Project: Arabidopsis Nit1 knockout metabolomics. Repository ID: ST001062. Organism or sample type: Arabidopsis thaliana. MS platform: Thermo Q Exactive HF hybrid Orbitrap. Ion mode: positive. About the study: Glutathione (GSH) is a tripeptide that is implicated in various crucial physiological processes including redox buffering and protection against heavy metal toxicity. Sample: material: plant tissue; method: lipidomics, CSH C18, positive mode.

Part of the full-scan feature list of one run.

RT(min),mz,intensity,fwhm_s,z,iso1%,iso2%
4.85,749.519,7.2e5,3,1,39,-
4.85,767.483,7.0e5,4,1,41,-
4.85,242.121,5.9e5,11,-,-,-
4.85,137.873,3.5e5,3,-,-,-
4.86,792.556,1.5e6,3,-,-,-
4.86,908.632,1.1e6,3,1,40,-
4.86,913.588,1.0e6,3,1,49,26
4.86,192.639,5.5e5,3,-,-,-
4.86,491.458,5.4e5,3,1,37,-
4.86,192.645,3.3e5,3,-,-,-
4.87,948.653,8.3e5,4,1,20,-
4.87,129.102,3.9e5,10,-,-,-
4.87,613.266,2.2e6,3,1,39,-
4.87,891.564,2.0e6,5,1,59,-
4.87,850.597,1.8e6,4,1,50,-
4.87,909.538,3.3e5,3,-,-,-
4.88,236.074,9.5e5,17,-,-,-
4.88,425.802,6.6e5,3,2,43,-
4.89,199.189,1.9e6,21,-,-,-
4.89,214.102,1.3e6,11,-,-,-
4.89,200.074,7.4e5,11,-,-,-
4.89,233.112,5.6e5,11,-,-,-
4.89,160.023,5.6e5,6,-,-,-
4.89,214.106,5.3e5,13,-,-,-
4.89,214.034,3.9e5,5,-,-,-
4.89,214.071,3.3e5,8,-,-,-
4.89,230.140,3.2e5,2,-,-,-
4.90,880.592,3.4e6,3,-,-,-
4.90,947.651,2.9e6,4,-,-,-
4.90,604.495,2.5e6,4,1,30,9
4.90,869.544,1.5e6,4,1,63,38
4.90,863.565,1.5e6,4,1,55,-
4.90,300.145,1.0e6,12,-,-,-
4.90,183.135,6.2e5,6,-,-,-
4.90,183.141,4.3e5,5,-,-,-
4.90,852.603,3.6e5,3,-,-,-
4.90,144.175,3.4e5,13,-,-,-
4.90,350.255,7.1e5,11,-,-,-
4.90,214.074,5.2e5,13,-,-,-
4.90,188.055,5.1e5,10,-,-,-
4.90,187.058,5.0e5,11,-,-,-
4.90,247.167,4.9e5,12,-,-,-
4.92,881.595,1.6e6,3,1,26,-
4.92,786.573,1.3e6,3,-,-,-
4.92,209.081,6.6e5,3,-,-,-
4.92,601.426,5.9e5,3,-,-,-
4.92,902.552,5.2e5,2,-,-,-
4.92,793.499,5.0e5,4,-,-,-
4.92,429.373,4.9e5,11,-,-,-
4.92,800.656,3.5e5,3,1,70,-
4.92,550.417,3.9e6,2,1,58,24
4.92,744.564,3.6e6,2,1,42,-
4.92,903.563,2.9e6,3,1,51,20
4.92,747.609,2.7e6,2,1,67,27
4.92,728.524,2.1e6,3,1,40,-
4.92,920.562,2.0e6,3,-,-,-
4.92,793.569,1.8e6,2,-,-,-
4.92,144.377,1.7e6,2,-,-,-
4.92,191.636,1.5e6,2,2,19,-
4.92,937.568,1.4e6,3,1,54,-
4.92,836.637,1.3e6,2,-,-,-
4.92,885.550,1.3e6,3,1,59,-
4.92,813.549,1.2e6,2,-,-,-
4.92,629.514,1.2e6,2,-,-,-
4.92,404.778,1.0e6,3,2,42,-
4.92,144.381,1.0e6,2,-,-,-
4.92,191.642,1.0e6,2,-,-,-
4.92,972.663,9.8e5,3,1,69,-
4.92,832.548,9.1e5,3,1,40,-
4.92,572.526,8.5e5,2,-,-,-
4.92,467.278,8.2e5,2,-,-,-
4.92,740.521,7.0e5,2,-,-,-
4.92,144.628,7.0e5,2,-,-,-
4.92,191.887,6.3e5,2,-,-,-
4.92,583.415,6.2e5,3,-,-,-
4.92,816.651,5.7e5,3,-,-,-
4.92,228.105,5.5e5,11,-,-,-
4.92,933.575,5.4e5,2,-,-,-
4.92,144.631,5.0e5,2,-,-,-
4.92,191.070,4.8e5,6,-,-,-
4.92,775.533,4.7e5,2,-,-,-
4.92,191.893,4.6e5,2,-,-,-
4.92,784.548,3.9e5,2,-,-,-
4.92,691.511,3.6e5,9,-,-,-
4.92,419.316,3.5e5,2,-,-,-
4.93,171.149,5.3e5,11,-,-,-
4.95,770.060,1.2e6,4,-,-,-
4.95,955.542,5.8e5,3,-,-,-
4.95,885.480,1.2e6,2,-,-,-
4.96,190.146,1.7e6,4,-,-,-
4.96,304.213,1.5e6,2,-,-,-
4.97,184.074,4.0e6,4,-,-,-
4.97,190.140,2.6e6,4,-,-,-
4.97,733.754,1.9e6,3,-,-,-
4.97,760.657,1.8e6,4,-,-,-
4.97,759.198,1.2e6,3,-,-,-
4.97,125.000,1.1e6,3,-,-,-
4.97,190.392,3.5e5,3,-,-,-
4.98,311.258,1.8e6,3,-,-,-
4.98,233.909,5.3e5,3,-,-,-
4.98,263.237,4.0e5,2,-,-,-
4.99,593.514,2.1e6,2,1,58,-
4.99,304.209,1.8e6,3,-,-,-
4.99,764.345,1.3e6,4,-,-,-
4.99,763.583,1.3e6,4,-,-,-
4.99,233.658,1.3e6,3,-,-,-
4.99,613.482,1.2e6,2,-,-,-
4.99,233.665,7.6e5,4,-,-,-
5.00,233.112,4.4e5,3,-,-,-
5.02,788.545,3.1e6,3,1,39,-
5.02,339.290,1.9e6,3,-,-,-
5.02,782.567,1.5e6,5,1,48,-
5.02,383.368,1.4e6,4,-,-,-
5.02,309.243,1.1e6,2,-,-,-
5.02,728.523,4.1e6,3,1,47,-
5.02,573.488,3.2e6,5,1,42,-
5.02,923.518,3.2e6,3,1,74,42
5.02,940.515,3.1e6,2,1,52,-
5.02,939.514,3.1e6,3,-,-,-
5.02,900.634,2.1e6,2,1,51,-
5.02,192.641,1.1e6,4,-,-,-
5.02,366.264,9.9e5,2,-,-,-
5.02,192.646,6.7e5,5,-,-,-
5.02,551.424,6.1e5,3,-,-,-
5.02,791.507,6.0e5,4,-,-,-
5.03,785.503,3.0e6,4,-,-,-
5.03,536.166,1.2e6,3,1,32,-
5.03,808.546,9.4e5,3,1,51,-
5.04,335.258,2.6e6,4,1,30,-
5.04,784.173,7.0e5,3,-,-,-
5.04,753.553,6.1e5,3,-,-,-
5.04,384.371,5.4e5,2,-,-,-
5.04,795.577,9.3e5,4,2,67,-
5.04,196.650,7.2e5,3,-,-,-
5.04,192.897,3.7e5,3,-,-,-
5.05,690.508,3.3e6,5,1,38,-
5.05,196.399,2.9e6,4,-,-,-
5.05,754.539,1.5e6,4,1,59,-
5.05,784.979,1.0e6,2,-,-,-
5.05,822.540,6.7e5,3,-,-,-
5.05,192.892,5.4e5,4,-,-,-
5.06,909.540,1.3e6,3,1,69,-
5.06,778.546,7.3e5,4,-,-,-
5.07,825.748,4.5e5,2,-,-,-
5.07,800.608,4.2e5,5,-,-,-
5.07,926.535,8.0e5,4,-,-,-
5.07,195.158,4.3e5,3,-,-,-
5.07,359.316,3.2e5,1,-,-,-
5.08,792.576,1.9e6,3,1,47,-
5.08,603.535,1.9e6,3,1,43,-
5.08,478.390,4.8e5,5,-,-,-
5.08,367.268,3.4e5,3,-,-,-
5.08,324.217,2.0e6,7,1,21,-
5.08,905.507,1.6e6,2,1,85,41
5.08,965.618,1.4e6,3,1,57,23
5.08,301.141,1.2e6,2,-,-,-
5.08,599.504,1.2e6,5,1,43,-
5.08,209.081,6.6e5,3,-,-,-
5.08,436.343,5.2e5,5,-,-,-
5.08,129.102,4.3e5,4,-,-,-
5.08,191.070,3.8e5,3,-,-,-
5.08,413.267,3.6e5,2,-,-,-
5.08,199.151,3.4e5,4,-,-,-
5.09,824.626,1.8e6,3,1,54,-
5.09,187.058,5.2e5,6,-,-,-
5.10,618.518,3.0e6,5,1,23,-
5.10,817.523,1.2e6,3,1,48,16
5.10,187.062,7.4e5,4,-,-,-
5.10,823.605,6.8e5,2,-,-,-
5.10,188.055,4.1e5,5,-,-,-
5.11,509.505,1.3e6,3,1,35,-
5.11,586.438,9.5e5,3,1,38,-
5.11,199.145,6.2e5,5,-,-,-
5.11,832.583,5.6e5,3,-,-,-
5.11,214.101,1.3e6,3,-,-,-
5.12,925.270,5.3e5,3,1,93,-
5.12,551.425,3.3e5,2,-,-,-
5.13,202.647,9.5e5,3,-,-,-
5.13,179.383,3.2e6,3,-,-,-
5.13,717.586,2.9e6,2,-,-,-
5.13,554.515,2.3e6,3,1,32,-
5.13,179.629,1.3e6,3,-,-,-
5.13,803.629,1.2e6,3,1,23,-
5.13,179.634,7.4e5,3,-,-,-
5.13,202.653,6.8e5,3,-,-,-
5.13,565.519,6.2e5,3,-,-,-
5.13,202.898,5.6e5,4,-,-,-
5.17,196.149,3.0e6,4,2,13,-
5.17,785.503,1.4e6,3,-,-,-
5.17,895.523,8.6e5,2,1,67,-
5.17,184.074,6.7e5,3,-,-,-
5.17,923.517,5.1e5,2,-,-,-
5.17,196.394,2.4e6,4,-,-,-
5.17,840.587,1.9e6,3,1,47,31
5.17,196.399,1.5e6,4,-,-,-
5.17,922.641,4.9e5,3,-,-,-
5.18,806.568,4.1e6,3,1,58,-
5.18,619.531,3.3e6,4,1,40,-
5.18,933.574,4.6e5,3,1,62,-
5.19,341.306,7.0e5,3,-,-,-
